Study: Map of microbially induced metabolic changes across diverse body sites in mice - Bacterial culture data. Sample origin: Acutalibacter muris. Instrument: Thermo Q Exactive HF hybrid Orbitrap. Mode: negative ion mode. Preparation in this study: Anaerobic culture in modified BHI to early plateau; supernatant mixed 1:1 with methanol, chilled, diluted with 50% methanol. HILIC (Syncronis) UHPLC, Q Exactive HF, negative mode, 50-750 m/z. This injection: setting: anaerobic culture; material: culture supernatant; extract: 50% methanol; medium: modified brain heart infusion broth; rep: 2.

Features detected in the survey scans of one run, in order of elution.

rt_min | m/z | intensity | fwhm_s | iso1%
3.94 | 229.118 | 1.8e4 | 9 | -
3.94 | 97.968 | 1.6e4 | 8 | -
3.94 | 197.886 | 1.4e4 | 5 | -
3.94 | 246.064 | 1.2e4 | 8 | -
3.94 | 159.915 | 1.2e4 | 4 | -
3.94 | 265.830 | 1.1e4 | 7 | -
3.95 | 256.093 | 5.9e4 | 9 | 11
3.95 | 262.833 | 5.4e4 | 4 | -
3.95 | 186.903 | 4.7e4 | 13 | -
3.95 | 183.847 | 4.6e4 | 9 | -
3.95 | 203.905 | 3.7e4 | 4 | -
3.95 | 182.873 | 3.7e4 | 11 | -
3.95 | 274.857 | 3.5e4 | 4 | -
3.95 | 185.844 | 2.8e4 | 10 | -
3.95 | 239.827 | 2.2e4 | 10 | -
3.95 | 121.913 | 2.1e4 | 9 | -
3.95 | 251.851 | 1.8e4 | 9 | -
3.95 | 179.879 | 1.7e4 | 9 | -
3.95 | 214.934 | 1.7e4 | 15 | -
3.95 | 343.081 | 1.6e4 | 4 | -
3.95 | 202.898 | 1.6e4 | 4 | -
3.95 | 183.885 | 1.4e4 | 5 | -
3.95 | 245.815 | 1.4e4 | 8 | -
3.95 | 265.828 | 1.3e4 | 4 | -
3.95 | 58.979 | 1.2e4 | 4 | -
3.95 | 301.833 | 1.1e4 | 10 | -
3.95 | 244.908 | 1.0e4 | 4 | -
3.96 | 276.053 | 4.0e4 | 5 | -
3.96 | 235.925 | 3.2e4 | 56 | -
3.96 | 114.055 | 2.2e4 | 7 | -
3.96 | 89.009 | 1.6e4 | 6 | -
3.96 | 242.854 | 1.1e4 | 12 | -
3.97 | 187.071 | 8.2e4 | 9 | 7
3.97 | 222.810 | 6.7e4 | 5 | -
3.97 | 113.035 | 6.4e4 | 8 | -
3.97 | 184.072 | 5.8e4 | 7 | 6
3.97 | 143.045 | 3.3e4 | 7 | -
3.99 | 61.988 | 8.3e4 | 35 | -
3.99 | 265.146 | 7.1e4 | 4 | 14
3.99 | 216.087 | 3.7e4 | 7 | -
3.99 | 160.841 | 2.7e4 | 31 | -
3.99 | 238.032 | 1.9e4 | 7 | -
3.99 | 269.853 | 1.8e4 | 12 | -
3.99 | 201.037 | 1.7e4 | 25 | -
3.99 | 278.827 | 1.1e4 | 20 | -
3.99 | 264.086 | 1.1e4 | 5 | -
4.00 | 157.871 | 5.5e4 | 9 | -
4.00 | 157.870 | 3.7e4 | 9 | -
4.00 | 267.855 | 2.7e4 | 14 | -
4.00 | 162.838 | 2.1e4 | 53 | -
4.00 | 247.107 | 2.0e4 | 7 | -
4.00 | 142.995 | 1.1e4 | 28 | -
4.01 | 146.045 | 4.4e4 | 7 | -
4.01 | 184.061 | 2.4e4 | 7 | -
4.02 | 292.081 | 3.0e4 | 5 | -
4.02 | 146.982 | 1.6e4 | 42 | -
4.02 | 255.821 | 1.5e4 | 7 | -
4.02 | 145.061 | 1.4e4 | 6 | -
4.02 | 102.056 | 1.4e4 | 7 | -
4.03 | 246.846 | 2.2e4 | 5 | -
4.03 | 244.849 | 2.0e4 | 6 | -
4.03 | 248.059 | 1.9e4 | 6 | -
4.03 | 167.836 | 1.7e4 | 21 | -
4.03 | 257.818 | 1.6e4 | 7 | -
4.03 | 296.095 | 1.3e4 | 9 | -
4.03 | 285.063 | 1.1e4 | 9 | -
4.05 | 312.191 | 6.3e4 | 8 | 16
4.05 | 201.956 | 5.7e4 | 15 | -
4.05 | 100.926 | 4.1e4 | 16 | -
4.05 | 257.113 | 3.8e4 | 6 | -
4.05 | 219.076 | 2.9e4 | 8 | -
4.05 | 97.931 | 2.0e4 | 10 | -
4.05 | 145.931 | 1.9e4 | 42 | -
4.05 | 169.833 | 1.5e4 | 22 | -
4.05 | 320.124 | 1.5e4 | 8 | -
4.05 | 310.095 | 1.5e4 | 7 | -
4.05 | 352.150 | 1.4e4 | 12 | -
4.06 | 295.092 | 1.1e5 | 9 | 6
4.06 | 183.040 | 3.2e4 | 5 | -
4.06 | 292.092 | 1.5e4 | 4 | -
4.06 | 275.064 | 1.5e4 | 5 | -
4.06 | 139.051 | 1.2e4 | 5 | -
4.07 | 249.807 | 7.3e4 | 15 | -
4.07 | 107.025 | 3.1e4 | 9 | -
4.07 | 244.081 | 2.4e4 | 8 | -
4.07 | 387.139 | 2.1e4 | 6 | -
4.07 | 314.134 | 1.5e4 | 7 | -
4.07 | 314.171 | 1.1e4 | 6 | -
4.08 | 222.810 | 3.5e4 | 7 | -
4.09 | 116.920 | 8.6e4 | 30 | -
4.11 | 201.087 | 3.0e4 | 14 | -
4.11 | 136.892 | 1.4e4 | 15 | -
4.11 | 121.051 | 1.4e4 | 4 | -
4.11 | 157.050 | 1.1e4 | 11 | -
4.11 | 215.066 | 1.1e4 | 9 | -
4.12 | 439.254 | 1.0e4 | 9 | -
4.13 | 212.038 | 6.1e4 | 6 | -
4.13 | 168.066 | 2.3e4 | 10 | -
4.13 | 309.069 | 1.2e4 | 7 | -
4.14 | 318.736 | 1.1e5 | 12 | -
4.14 | 243.819 | 8.4e4 | 13 | -
4.14 | 82.954 | 6.5e4 | 2 | -
4.14 | 266.826 | 5.0e4 | 3 | -
4.14 | 421.144 | 4.8e4 | 7 | 18
4.14 | 226.829 | 4.7e4 | 7 | -
4.14 | 198.022 | 3.6e4 | 6 | -
4.14 | 339.896 | 3.5e4 | 21 | -
4.14 | 309.173 | 1.7e4 | 7 | -
4.14 | 182.990 | 1.6e4 | 7 | -
4.14 | 482.113 | 1.5e4 | 8 | -
4.14 | 439.218 | 1.5e4 | 11 | -
4.14 | 351.706 | 1.4e4 | 6 | -
4.14 | 329.107 | 1.3e4 | 12 | -
4.14 | 290.063 | 1.1e4 | 4 | -
4.15 | 135.894 | 6.6e4 | 17 | -
4.15 | 137.891 | 1.9e4 | 10 | -
4.15 | 183.847 | 1.8e4 | 14 | -
4.16 | 295.065 | 8.2e4 | 8 | 11
4.16 | 402.139 | 6.1e4 | 6 | 20
4.16 | 293.178 | 3.5e4 | 7 | -
4.16 | 305.916 | 3.4e4 | 26 | -
4.16 | 197.092 | 2.9e4 | 6 | -
4.16 | 215.103 | 1.9e4 | 7 | -
4.16 | 353.199 | 1.2e4 | 7 | -
4.17 | 229.951 | 7.4e4 | 28 | -
4.17 | 91.028 | 2.2e4 | 28 | -
4.18 | 118.924 | 6.2e4 | 30 | -
4.18 | 244.967 | 4.3e4 | 35 | -
4.18 | 132.900 | 3.1e4 | 14 | -
4.18 | 89.009 | 2.2e4 | 6 | -
4.18 | 212.055 | 1.9e4 | 15 | -
4.18 | 345.119 | 1.7e4 | 5 | -
4.18 | 159.915 | 1.2e4 | 13 | -
4.19 | 263.016 | 8.2e4 | 7 | -
4.19 | 213.087 | 4.4e4 | 7 | -
4.19 | 328.186 | 4.2e4 | 6 | -
4.19 | 179.011 | 4.1e4 | 4 | -
4.19 | 299.113 | 3.5e4 | 8 | -
4.19 | 121.913 | 2.6e4 | 12 | -
4.19 | 362.874 | 2.4e4 | 124 | -
4.19 | 241.972 | 2.4e4 | 34 | -
4.19 | 284.980 | 2.1e4 | 6 | -
4.19 | 508.249 | 2.0e4 | 6 | -
4.19 | 182.009 | 2.0e4 | 6 | -
4.19 | 230.085 | 1.9e4 | 6 | -
4.19 | 230.066 | 1.7e4 | 6 | -
4.19 | 277.972 | 1.6e4 | 17 | -
4.19 | 172.946 | 1.6e4 | 33 | -
4.19 | 292.054 | 1.5e4 | 8 | -
4.19 | 534.264 | 1.3e4 | 4 | -
4.19 | 243.014 | 1.3e4 | 8 | -
4.19 | 181.876 | 1.2e4 | 8 | -
4.19 | 101.941 | 1.2e4 | 44 | -
4.20 | 265.146 | 9.7e4 | 6 | 12
4.20 | 191.049 | 9.7e4 | 5 | -
4.20 | 148.043 | 7.2e4 | 6 | -
4.20 | 319.982 | 6.6e4 | 14 | -
4.20 | 253.043 | 6.6e4 | 8 | -
4.20 | 303.919 | 5.0e4 | 26 | -
4.20 | 371.111 | 4.6e4 | 5 | -
4.20 | 390.178 | 4.5e4 | 9 | 29
4.20 | 151.060 | 4.5e4 | 10 | -
4.20 | 424.029 | 4.0e4 | 12 | -
4.20 | 314.113 | 3.9e4 | 6 | -
4.20 | 179.883 | 3.7e4 | 11 | -
4.20 | 412.171 | 3.7e4 | 7 | 22
4.20 | 179.100 | 3.3e4 | 6 | -
4.20 | 114.934 | 3.1e4 | 110 | -
4.20 | 227.065 | 2.9e4 | 14 | -
4.20 | 390.868 | 2.8e4 | 32 | -
4.20 | 118.926 | 1.8e4 | 77 | -
4.20 | 271.091 | 1.7e4 | 15 | -
4.20 | 332.004 | 1.7e4 | 15 | -
4.20 | 445.209 | 1.6e4 | 4 | -
4.20 | 207.038 | 1.6e4 | 7 | -
4.20 | 411.223 | 1.5e4 | 7 | -
4.20 | 229.915 | 1.4e4 | 72 | -
4.20 | 379.134 | 1.3e4 | 14 | -
4.20 | 129.936 | 1.3e4 | 16 | -
4.20 | 389.189 | 1.2e4 | 7 | -
4.20 | 413.184 | 1.1e4 | 9 | -
4.22 | 409.144 | 6.1e4 | 6 | 16
4.22 | 334.998 | 4.0e4 | 13 | 26
4.22 | 301.833 | 1.8e4 | 13 | -
4.23 | 232.931 | 8.2e4 | 70 | -
4.23 | 158.900 | 7.4e4 | 12 | -
4.23 | 95.013 | 3.7e4 | 13 | -
4.23 | 141.066 | 2.8e4 | 7 | -
4.23 | 251.851 | 2.6e4 | 10 | -
4.23 | 385.908 | 1.9e4 | 8 | -
4.23 | 97.029 | 1.6e4 | 16 | -
4.23 | 362.902 | 1.5e4 | 16 | -
4.23 | 98.949 | 1.4e4 | 16 | -
4.23 | 104.953 | 1.3e4 | 43 | -
4.23 | 244.908 | 1.3e4 | 11 | -
4.23 | 438.163 | 1.1e4 | 5 | -
4.23 | 208.851 | 1.1e4 | 9 | -
4.23 | 115.039 | 1.1e4 | 14 | -
4.24 | 255.071 | 1.0e5 | 16 | -
4.24 | 85.029 | 9.6e4 | 13 | -
4.24 | 376.163 | 9.3e4 | 9 | 16
4.24 | 313.868 | 7.7e4 | 7 | -
4.24 | 293.047 | 6.7e4 | 8 | 14
4.24 | 148.952 | 6.1e4 | 62 | -
4.24 | 203.905 | 5.9e4 | 7 | -
4.24 | 273.977 | 5.6e4 | 14 | 13
4.24 | 274.857 | 5.6e4 | 8 | -
4.24 | 186.903 | 5.0e4 | 11 | -
4.24 | 125.024 | 4.7e4 | 14 | -
4.24 | 341.893 | 4.0e4 | 19 | -
4.24 | 308.097 | 3.8e4 | 14 | -
4.24 | 287.087 | 3.8e4 | 9 | -
4.24 | 225.913 | 3.5e4 | 19 | -
4.24 | 326.926 | 3.3e4 | 12 | -
4.24 | 155.906 | 3.2e4 | 12 | -
4.24 | 238.020 | 3.2e4 | 5 | -
4.24 | 197.066 | 3.0e4 | 12 | -
4.24 | 201.051 | 2.7e4 | 8 | -
4.24 | 159.896 | 2.7e4 | 12 | -
4.24 | 291.097 | 2.4e4 | 5 | -
4.24 | 343.081 | 2.3e4 | 8 | -
4.24 | 324.839 | 2.1e4 | 6 | -
4.24 | 262.833 | 2.1e4 | 7 | -
4.24 | 285.839 | 1.9e4 | 5 | -
4.24 | 468.098 | 1.8e4 | 6 | -
4.24 | 418.083 | 1.8e4 | 4 | -
4.24 | 292.859 | 1.8e4 | 9 | -
4.24 | 424.147 | 1.8e4 | 5 | -
4.24 | 388.123 | 1.6e4 | 6 | -
4.24 | 216.882 | 1.5e4 | 5 | -
4.24 | 159.898 | 1.5e4 | 11 | -
4.24 | 248.858 | 1.4e4 | 7 | -
4.24 | 215.090 | 1.4e4 | 13 | -
4.24 | 408.915 | 1.3e4 | 4 | -
4.24 | 107.034 | 1.3e4 | 10 | -
4.24 | 424.163 | 1.3e4 | 5 | -
4.24 | 279.983 | 1.3e4 | 15 | -
4.24 | 412.029 | 1.3e4 | 16 | -
4.24 | 201.926 | 1.2e4 | 10 | -
4.24 | 268.821 | 1.2e4 | 8 | -
4.24 | 171.885 | 1.1e4 | 7 | -
4.25 | 238.038 | 7.4e4 | 9 | -
4.25 | 388.186 | 6.9e4 | 6 | -
4.25 | 290.862 | 5.7e4 | 12 | -
4.25 | 349.932 | 4.4e4 | 6 | -
4.25 | 229.860 | 4.3e4 | 4 | -
4.25 | 206.854 | 3.4e4 | 10 | -
4.25 | 208.060 | 3.1e4 | 7 | -
4.25 | 179.879 | 3.0e4 | 11 | -
4.25 | 213.123 | 2.4e4 | 9 | -
4.25 | 259.900 | 2.0e4 | 9 | -
4.25 | 393.186 | 1.8e4 | 6 | -
4.25 | 148.062 | 1.5e4 | 7 | -
4.25 | 214.934 | 1.4e4 | 13 | -
4.25 | 267.943 | 1.4e4 | 17 | -
4.25 | 399.169 | 1.3e4 | 6 | -
4.25 | 151.947 | 1.3e4 | 19 | -
4.25 | 200.880 | 1.2e4 | 10 | -
4.25 | 247.042 | 1.1e4 | 17 | -
4.25 | 320.983 | 1.1e4 | 8 | -
4.25 | 123.911 | 1.1e4 | 16 | -
4.26 | 230.012 | 1.3e4 | 6 | -
4.27 | 88.040 | 6.7e4 | 5 | -
4.27 | 131.046 | 3.9e4 | 6 | -
4.27 | 311.108 | 3.8e4 | 6 | -
4.27 | 301.103 | 3.2e4 | 5 | -
4.27 | 425.202 | 2.0e4 | 9 | -
4.27 | 313.175 | 1.5e4 | 8 | -
4.27 | 260.112 | 1.4e4 | 9 | -
4.27 | 343.890 | 1.3e4 | 13 | -
4.27 | 180.061 | 1.3e4 | 16 | -
4.27 | 236.894 | 1.3e4 | 16 | -
4.27 | 219.033 | 1.1e4 | 14 | -
4.28 | 520.249 | 2.5e4 | 8 | 32
4.28 | 239.996 | 2.4e4 | 7 | -
4.28 | 137.966 | 1.2e4 | 13 | -
4.28 | 83.930 | 1.1e4 | 14 | -
4.29 | 85.999 | 3.8e4 | 20 | -
4.29 | 178.920 | 1.4e4 | 32 | -
4.29 | 282.082 | 1.4e4 | 16 | -
4.29 | 95.050 | 1.3e4 | 4 | -
4.29 | 181.062 | 1.2e4 | 17 | -
4.29 | 350.107 | 1.0e4 | 15 | -
4.30 | 128.959 | 9.4e4 | 42 | -
4.30 | 117.928 | 7.4e4 | 113 | -
4.30 | 168.988 | 3.8e4 | 3 | -
4.30 | 212.978 | 3.2e4 | 3 | -
4.30 | 139.039 | 1.9e4 | 6 | -
4.30 | 183.029 | 1.8e4 | 5 | -
4.30 | 266.075 | 1.8e4 | 16 | -
4.30 | 207.050 | 1.4e4 | 23 | -
4.31 | 202.071 | 3.3e4 | 7 | -
4.31 | 126.952 | 1.5e4 | 7 | -
4.32 | 102.956 | 4.4e4 | 42 | -
4.32 | 309.118 | 2.7e4 | 8 | -
4.32 | 144.959 | 2.7e4 | 33 | -
4.32 | 151.996 | 2.4e4 | 30 | -
4.32 | 283.128 | 2.1e4 | 6 | -
4.32 | 394.000 | 1.8e4 | 7 | -
4.32 | 245.077 | 1.3e4 | 9 | -
4.32 | 173.962 | 1.3e4 | 40 | -
4.33 | 198.087 | 4.9e4 | 6 | -
4.33 | 214.071 | 3.1e4 | 7 | -
4.33 | 79.957 | 2.1e4 | 11 | -
4.33 | 180.972 | 1.5e4 | 18 | -
4.33 | 452.151 | 1.2e4 | 4 | -
4.33 | 326.108 | 1.1e4 | 7 | -
4.34 | 356.119 | 8.6e4 | 7 | 16
4.34 | 366.107 | 4.2e4 | 15 | -
4.34 | 313.091 | 3.4e4 | 7 | -
4.34 | 366.012 | 1.7e4 | 7 | -
4.34 | 454.137 | 1.6e4 | 7 | -
4.36 | 425.239 | 6.7e4 | 7 | 21
4.36 | 277.072 | 6.4e4 | 13 | -
4.36 | 170.045 | 3.9e4 | 19 | -
4.36 | 496.177 | 3.2e4 | 5 | 25
4.36 | 329.083 | 2.9e4 | 8 | -
4.36 | 89.040 | 2.5e4 | 14 | -
4.36 | 155.951 | 2.3e4 | 32 | -
4.36 | 276.076 | 1.7e4 | 13 | -
4.36 | 93.009 | 1.2e4 | 21 | -
4.36 | 340.123 | 1.1e4 | 7 | -
4.36 | 342.104 | 1.1e4 | 7 | -
4.36 | 256.935 | 1.1e4 | 26 | -
4.37 | 146.045 | 8.8e4 | 9 | -
4.37 | 300.097 | 5.8e4 | 5 | -
4.37 | 121.029 | 5.1e4 | 6 | -
4.37 | 237.039 | 4.2e4 | 5 | -
4.37 | 259.129 | 3.4e4 | 8 | -
4.37 | 329.006 | 2.8e4 | 7 | -
4.37 | 265.058 | 1.5e4 | 7 | -
4.37 | 141.959 | 1.2e4 | 29 | -
4.37 | 313.043 | 1.0e4 | 6 | -
4.38 | 139.003 | 9.0e4 | 6 | -
4.38 | 200.055 | 1.9e4 | 5 | -
4.38 | 287.040 | 1.5e4 | 6 | -
4.38 | 136.861 | 1.1e4 | 33 | -
4.39 | 160.061 | 1.1e5 | 7 | 7
4.39 | 297.069 | 8.1e4 | 6 | 11
4.39 | 283.067 | 3.8e4 | 6 | -
4.39 | 372.158 | 3.5e4 | 5 | 18
4.39 | 459.171 | 3.2e4 | 5 | 23
4.39 | 336.080 | 2.9e4 | 7 | -
4.39 | 251.064 | 1.4e4 | 6 | -
4.39 | 96.009 | 1.3e4 | 19 | -
4.39 | 378.186 | 1.1e4 | 6 | -
4.40 | 249.807 | 5.0e4 | 5 | -
4.40 | 298.128 | 4.3e4 | 5 | 18
4.40 | 368.107 | 2.5e4 | 15 | -
4.40 | 374.129 | 1.4e4 | 38 | -
4.40 | 514.187 | 1.3e4 | 5 | -
4.40 | 238.128 | 1.1e4 | 15 | -
4.40 | 315.101 | 1.1e4 | 5 | -
4.42 | 157.871 | 6.3e4 | 33 | -
4.42 | 372.095 | 4.1e4 | 5 | -
4.42 | 159.869 | 2.5e4 | 15 | -
4.42 | 226.082 | 2.3e4 | 7 | -
4.42 | 374.170 | 2.2e4 | 5 | -
4.42 | 161.997 | 1.8e4 | 16 | -
4.42 | 291.957 | 1.1e4 | 5 | -
4.43 | 171.007 | 1.1e4 | 6 | -
4.45 | 243.061 | 6.4e4 | 9 | 9
4.45 | 203.018 | 5.7e4 | 5 | -
4.45 | 92.025 | 4.8e4 | 5 | -
4.45 | 316.897 | 4.4e4 | 5 | -
4.45 | 114.055 | 3.5e4 | 6 | -
4.45 | 162.982 | 3.0e4 | 5 | -
4.45 | 318.894 | 2.7e4 | 5 | -
4.45 | 171.029 | 1.8e4 | 5 | -
4.45 | 220.046 | 1.5e4 | 6 | -
4.45 | 181.036 | 1.5e4 | 5 | -
4.45 | 260.020 | 1.3e4 | 5 | -
4.45 | 271.005 | 1.1e4 | 4 | -
4.46 | 362.147 | 1.1e5 | 5 | 18
4.46 | 136.028 | 5.0e4 | 5 | -
4.46 | 411.187 | 4.9e4 | 5 | 21
4.46 | 389.166 | 4.2e4 | 6 | 15
4.46 | 158.045 | 2.6e4 | 6 | -
4.46 | 190.071 | 1.9e4 | 7 | -
4.46 | 394.158 | 1.6e4 | 6 | -
4.46 | 426.095 | 1.5e4 | 5 | -
4.46 | 234.955 | 1.4e4 | 5 | -
4.46 | 195.106 | 1.3e4 | 16 | -
4.46 | 506.233 | 1.1e4 | 5 | -
4.46 | 348.152 | 1.1e4 | 6 | -
4.46 | 454.082 | 1.1e4 | 4 | -
4.48 | 277.095 | 4.0e4 | 5 | -
4.48 | 483.244 | 3.2e4 | 4 | -
4.48 | 68.014 | 3.1e4 | 18 | -
4.48 | 568.296 | 2.5e4 | 4 | -
4.49 | 421.181 | 9.6e4 | 5 | 21
4.49 | 326.134 | 7.5e4 | 5 | -
4.49 | 341.043 | 1.8e4 | 5 | -
4.49 | 115.020 | 1.3e4 | 21 | -
4.50 | 144.030 | 8.5e4 | 6 | -
4.50 | 102.948 | 5.3e4 | 28 | -
4.50 | 322.103 | 3.3e4 | 6 | 14
4.50 | 199.108 | 3.1e4 | 8 | -
4.50 | 159.029 | 2.9e4 | 6 | -
4.50 | 312.074 | 1.7e4 | 6 | -
